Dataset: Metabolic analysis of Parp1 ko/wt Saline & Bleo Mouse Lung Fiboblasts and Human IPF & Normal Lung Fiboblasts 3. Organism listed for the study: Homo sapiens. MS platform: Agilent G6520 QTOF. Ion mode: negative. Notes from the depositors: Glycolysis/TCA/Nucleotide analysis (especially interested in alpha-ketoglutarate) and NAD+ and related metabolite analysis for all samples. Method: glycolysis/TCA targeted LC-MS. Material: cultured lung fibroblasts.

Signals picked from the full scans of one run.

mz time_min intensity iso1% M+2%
272.882 30.41 7.3e2 - -
380.987 30.41 6.0e2 - -
312.175 30.41 5.8e2 - -
423.094 30.41 5.6e2 - -
183.005 30.43 5.3e2 - -
209.935 30.44 8.1e2 - -
297.153 30.44 7.3e2 - -
312.906 30.44 5.8e2 - -
117.019 30.44 4.9e2 - -
858.976 30.46 7.5e2 - -
152.931 30.46 6.3e2 - -
709.941 30.46 5.8e2 - -
984.995 30.46 5.5e2 - -
329.094 30.46 5.1e2 - -
351.219 30.46 5.0e2 - -
112.986 30.48 6.8e2 - -
276.048 30.48 5.8e2 - -
187.097 30.48 5.7e2 - -
209.070 30.49 7.0e2 - -
117.016 30.49 5.3e2 - -
909.053 30.49 5.0e2 - -
599.107 30.51 6.4e2 - -
151.053 30.54 8.1e2 - -
250.040 30.54 7.8e2 - -
1010.019 30.54 5.8e2 - -
858.967 30.54 5.1e2 - -
192.952 30.54 4.9e2 - -
242.218 30.56 7.8e2 - -
150.934 30.56 7.4e2 - -
223.019 30.56 6.5e2 - -
345.012 30.56 5.4e2 - -
325.180 30.56 5.0e2 - -
177.039 30.58 1.1e3 - -
250.038 30.58 9.1e2 - -
132.898 30.58 7.3e2 - -
270.938 30.58 5.2e2 - -
136.932 30.59 9.9e2 - -
250.981 30.59 6.4e2 - -
176.894 30.61 1.0e3 - -
345.089 30.61 9.5e2 - -
297.151 30.61 6.9e2 - -
271.158 30.61 6.7e2 - -
312.169 30.61 6.4e2 - -
299.001 30.63 8.0e2 - -
137.891 30.63 7.4e2 - -
357.933 30.63 6.7e2 - -
327.018 30.63 5.7e2 - -
305.014 30.64 6.5e2 - -
118.968 30.64 5.7e2 - -
272.883 30.66 6.9e2 - -
113.020 30.66 5.4e2 - -
249.973 30.68 5.2e2 - -
209.934 30.69 6.3e2 - -
599.092 30.69 5.1e2 - -
325.012 30.71 9.2e2 - -
293.176 30.71 8.1e2 - -
223.022 30.71 6.7e2 - -
242.212 30.71 5.5e2 - -
129.093 30.73 8.2e2 - -
225.078 30.74 5.5e2 - -
347.008 30.76 7.9e2 - -
176.990 30.78 7.7e2 - -
242.173 30.78 5.7e2 - -
298.997 30.79 6.9e2 - -
272.886 30.79 5.9e2 - -
481.964 30.79 5.5e2 - -
347.086 30.79 4.9e2 - -
130.085 30.81 5.5e2 - -
593.978 30.82 7.6e2 - -
269.243 30.82 6.3e2 - -
935.966 30.82 6.1e2 - -
727.543 30.82 5.1e2 - -
225.080 30.84 7.2e2 - -
969.000 30.84 5.6e2 - -
978.976 30.86 9.5e2 - -
265.149 30.86 8.2e2 - -
357.931 30.86 6.1e2 - -
329.090 30.86 5.6e2 - -
858.975 30.86 5.3e2 - -
265.150 30.87 7.6e2 - -
279.230 30.91 5.3e2 - -
276.049 30.94 6.4e2 - -
293.177 30.96 8.1e2 - -
345.086 30.96 7.0e2 - -
151.052 30.96 6.2e2 - -
435.082 30.97 9.6e2 - -
150.934 30.97 7.5e2 - -
989.008 30.97 7.0e2 - -
994.024 30.97 5.7e2 - -
757.986 30.97 5.7e2 - -
271.085 30.99 1.0e3 - -
191.016 30.99 7.4e2 - -
297.152 30.99 5.0e2 - -
269.247 31.01 6.8e2 - -
603.957 31.02 7.2e2 - -
897.017 31.04 1.1e3 - -
174.990 31.04 8.6e2 - -
305.018 31.04 7.8e2 - -
242.174 31.04 7.5e2 - -
199.167 31.04 5.2e2 - -
